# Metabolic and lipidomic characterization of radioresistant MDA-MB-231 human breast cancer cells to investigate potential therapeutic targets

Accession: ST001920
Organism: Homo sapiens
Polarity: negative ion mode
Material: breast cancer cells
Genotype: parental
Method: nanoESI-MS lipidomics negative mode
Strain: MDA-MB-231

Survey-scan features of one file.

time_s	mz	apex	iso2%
74	814.5	3.1e3	-
74	512.0	2.9e3	-
74	1042.5	2.5e3	-
74	508.9	6.4e3	-
74	790.4	5.7e3	-
74	758.1	4.9e3	-
74	758.3	4.9e3	-
74	592.0	4.0e3	-
74	888.3	2.9e3	-
74	820.5	2.6e3	-
75	610.2	6.6e3	-
75	835.6	6.0e3	-
75	761.0	5.9e3	-
75	607.0	5.4e3	-
75	775.6	4.0e3	-
75	810.5	3.6e3	-
75	1039.5	3.1e3	-
75	804.6	3.1e3	-
75	549.7	2.6e3	-
75	913.6	2.5e3	-
75	777.5	2.4e3	-
75	718.6	5.3e3	-
75	538.7	5.1e3	-
75	560.1	4.8e3	-
75	864.6	3.7e3	-
75	1040.1	3.1e3	-
75	1014.8	2.9e3	-
75	635.0	2.6e3	-
75	1034.7	2.4e3	-
75	534.5	6.0e3	-
75	560.3	5.6e3	-
75	835.3	3.6e3	-
75	844.6	3.2e3	-
75	778.5	3.1e3	-
75	1042.2	2.9e3	-
75	1037.6	2.6e3	-
75	583.8	5.5e3	-
75	1066.6	4.5e3	-
75	833.6	2.9e3	-
75	816.4	2.8e3	-
75	633.9	2.8e3	-
75	642.0	2.6e3	-
75	607.0	5.6e3	-
75	558.1	4.7e3	-
75	819.4	4.4e3	-
75	1064.3	3.1e3	-
75	716.6	2.7e3	-
75	537.8	5.0e3	-
75	624.1	2.4e3	-
75	618.1	3.0e3	-
75	812.5	2.9e3	-
75	762.7	2.7e3	-
75	890.5	2.4e3	-
75	596.2	5.6e3	-
75	836.4	4.5e3	-
75	757.9	4.2e3	-
75	886.2	3.3e3	-
75	831.7	3.2e3	-
75	579.2	2.8e3	-
75	1036.8	2.6e3	-
75	639.9	2.5e3	-
76	567.4	4.1e3	-
76	1040.5	3.7e3	-
76	864.5	3.4e3	-
76	591.0	3.3e3	-
76	820.5	2.6e3	-
76	577.1	2.6e3	-
76	807.4	6.2e3	-
76	538.1	5.8e3	-
76	807.1	4.8e3	-
76	759.1	4.5e3	-
76	776.6	3.8e3	-
76	807.0	3.6e3	-
76	844.4	3.0e3	-
76	507.1	2.9e3	-
76	838.6	2.5e3	-
76	859.5	2.5e3	-
76	884.7	2.4e3	-
76	509.0	6.4e3	-
76	607.7	4.1e3	-
76	810.0	4.1e3	-
76	784.5	3.6e3	-
76	783.7	3.5e3	-
76	1066.8	3.3e3	-
76	589.7	3.2e3	-
76	764.4	2.9e3	-
76	575.8	2.9e3	-
76	592.9	2.4e3	-
76	789.3	5.2e3	-
76	592.2	4.8e3	-
76	588.7	4.1e3	-
76	533.2	3.2e3	-
76	750.6	2.8e3	-
76	539.8	2.7e3	-
76	1014.5	2.6e3	-
76	835.5	6.2e3	-
76	549.1	3.6e3	-
76	579.2	2.8e3	-
76	832.8	2.6e3	-
76	830.6	2.6e3	-
